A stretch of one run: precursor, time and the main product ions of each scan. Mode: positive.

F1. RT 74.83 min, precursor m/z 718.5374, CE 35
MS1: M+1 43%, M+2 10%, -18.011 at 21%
578.532; 57
577.569; 100

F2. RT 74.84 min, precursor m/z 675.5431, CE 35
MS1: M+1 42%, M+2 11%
672.424; 4
658.442; 100
657.523; 55
656.781; 3
640.284; 5
625.591; 11
616.684; 7
604.596; 8
590.666; 9
587.456; 8
569.975; 13
543.798; 7
535.598; 8
531.625; 5
525.690; 31
515.365; 3
513.117; 8
487.410; 8
366.301; 4
365.362; 3
345.394; 11
338.361; 10

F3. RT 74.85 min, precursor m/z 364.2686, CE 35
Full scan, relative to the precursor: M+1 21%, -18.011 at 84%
346.742; 19
346.139; 100
320.265; 20
302.327; 9
301.191; 23
293.330; 10
278.727; 28
277.220; 7
266.279; 52
263.253; 24
237.229; 72
219.009; 7
199.163; 22
194.985; 12
192.903; 16
169.210; 6
150.869; 13
146.935; 19
144.976; 14
139.091; 15
127.067; 22
118.967; 9

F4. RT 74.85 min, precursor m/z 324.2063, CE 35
268.174; 100
212.113; 4

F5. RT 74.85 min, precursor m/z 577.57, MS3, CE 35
503.684; 33
486.984; 4
335.436; 6
321.495; 23
295.666; 4
271.738; 7
265.363; 100
247.287; 21
239.080; 35
205.302; 6
177.164; 6

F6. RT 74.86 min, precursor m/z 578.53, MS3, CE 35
541.513; 7
503.895; 18
323.059; 15
321.338; 7
303.612; 8
266.304; 25
265.321; 100
247.358; 97
239.207; 36
237.312; 6
205.120; 3
191.341; 4

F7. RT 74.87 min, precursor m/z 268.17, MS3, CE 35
252.224; 4
212.056; 100

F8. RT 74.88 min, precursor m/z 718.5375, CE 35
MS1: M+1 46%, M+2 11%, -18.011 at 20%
578.646; 80
577.523; 100

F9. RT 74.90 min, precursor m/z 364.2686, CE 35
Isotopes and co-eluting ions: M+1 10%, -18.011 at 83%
347.174; 32
346.253; 88
336.303; 17
333.678; 13
329.146; 29
328.260; 100
315.003; 13
307.237; 25
297.092; 13
295.068; 23
275.172; 48
247.202; 13
238.139; 13
237.018; 35
199.183; 16
197.140; 40
193.017; 63
183.111; 25
177.053; 22
151.019; 27
136.947; 25
127.908; 18

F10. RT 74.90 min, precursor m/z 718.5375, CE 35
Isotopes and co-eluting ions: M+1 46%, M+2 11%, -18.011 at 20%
579.620; 51
578.594; 100
577.821; 19

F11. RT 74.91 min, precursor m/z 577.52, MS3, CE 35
503.740; 17
502.936; 6
406.921; 6
391.662; 4
377.458; 6
321.319; 14
295.315; 4
285.522; 3
265.241; 100
247.222; 9
239.164; 24
237.397; 3
231.068; 3
223.004; 4
176.948; 6
167.107; 5

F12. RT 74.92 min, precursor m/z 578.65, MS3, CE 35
504.302; 9
503.662; 4
486.673; 8
340.350; 10
322.315; 7
321.538; 10
315.052; 13
313.451; 9
295.783; 16
286.567; 17
280.259; 9
266.336; 40
265.271; 100
256.949; 6
248.444; 7
247.038; 14
239.977; 28
239.021; 27
238.314; 7
210.345; 4
187.039; 6

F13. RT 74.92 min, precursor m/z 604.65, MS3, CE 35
534.918; 17
530.753; 25
529.729; 18
414.697; 14
340.434; 82
339.567; 23
271.978; 26
266.291; 98
265.300; 100
248.063; 26
247.018; 12
208.354; 13
192.039; 23

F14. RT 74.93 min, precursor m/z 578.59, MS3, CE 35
504.688; 46
503.785; 15
362.613; 57
293.486; 24
266.612; 100
265.272; 87
262.293; 17
240.308; 24

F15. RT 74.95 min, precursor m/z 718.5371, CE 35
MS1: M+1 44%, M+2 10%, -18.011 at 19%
577.577; 100
576.970; 24

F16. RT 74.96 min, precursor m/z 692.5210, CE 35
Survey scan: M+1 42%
551.459; 100

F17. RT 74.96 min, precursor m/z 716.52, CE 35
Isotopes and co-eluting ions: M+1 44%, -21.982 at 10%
699.295; 4
672.627; 5
641.970; 7
575.652; 100
574.999; 7
542.273; 4
502.557; 6
353.697; 7

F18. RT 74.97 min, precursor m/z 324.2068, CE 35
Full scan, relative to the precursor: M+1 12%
268.134; 100
212.135; 3

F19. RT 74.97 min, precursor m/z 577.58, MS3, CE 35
568.955; 4
503.250; 10
407.355; 3
339.161; 4
323.575; 4
321.419; 17
297.106; 4
295.281; 4
293.225; 4
267.209; 7
265.282; 100
249.258; 5
247.381; 20
239.988; 3
239.277; 34
237.335; 4
221.081; 6
195.262; 5

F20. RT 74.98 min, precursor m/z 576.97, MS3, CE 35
521.411; 7
503.674; 48
485.379; 3
364.584; 8
341.586; 4
340.479; 4
339.367; 9
321.338; 21
267.465; 6
265.298; 100
247.225; 30
239.094; 75
221.027; 4
206.539; 4
204.870; 7

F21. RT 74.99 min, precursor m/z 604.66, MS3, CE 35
530.661; 35
512.722; 14
502.511; 6
394.535; 18
340.508; 29
324.182; 74
294.611; 10
286.294; 7
266.469; 77
265.201; 100

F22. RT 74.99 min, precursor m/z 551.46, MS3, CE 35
313.527; 40
297.600; 20
266.889; 13
265.195; 12
257.406; 18
239.077; 100

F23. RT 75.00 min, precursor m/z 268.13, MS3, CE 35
252.136; 5
212.146; 100

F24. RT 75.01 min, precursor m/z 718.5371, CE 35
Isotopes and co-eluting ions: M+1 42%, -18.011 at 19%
577.568; 100

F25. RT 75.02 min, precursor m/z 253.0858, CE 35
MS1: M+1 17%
237.826; 32
235.193; 47
231.797; 8
225.216; 18
217.241; 17
211.140; 5
194.993; 3
193.146; 7
184.961; 5
177.943; 3
175.070; 4
155.025; 3
152.158; 10
150.986; 100
149.851; 5
132.940; 3
128.891; 13

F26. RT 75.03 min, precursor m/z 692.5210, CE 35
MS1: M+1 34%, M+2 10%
551.509; 100
550.853; 11

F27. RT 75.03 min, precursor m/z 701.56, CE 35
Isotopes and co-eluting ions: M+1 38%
683.613; 32
682.587; 5
489.311; 3
365.312; 37
364.267; 100
338.309; 5
337.332; 15

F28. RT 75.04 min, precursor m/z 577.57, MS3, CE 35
521.771; 10
503.614; 5
485.464; 4
323.407; 3
321.378; 20
313.363; 9
303.566; 10
300.096; 4
282.909; 5
266.145; 5
265.282; 100
247.223; 32
239.104; 34
237.284; 4
221.385; 6
219.260; 5
190.919; 13
165.086; 22
162.790; 3

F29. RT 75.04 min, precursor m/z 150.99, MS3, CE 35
132.917; 100

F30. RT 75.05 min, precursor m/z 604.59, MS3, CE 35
530.552; 58
418.245; 8
414.972; 23
404.286; 19
340.586; 11
339.304; 85
322.202; 100
321.031; 15
280.343; 7
266.338; 32
265.471; 77
264.552; 31
248.094; 22
247.294; 21
223.208; 17
216.909; 40
200.477; 27

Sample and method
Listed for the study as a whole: food metagenome, blank sample
Mass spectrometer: LTQ-FT (Thermo Fisher Scientific)
Sample: food: Cheeses (processed); organism: food metagenome
Title: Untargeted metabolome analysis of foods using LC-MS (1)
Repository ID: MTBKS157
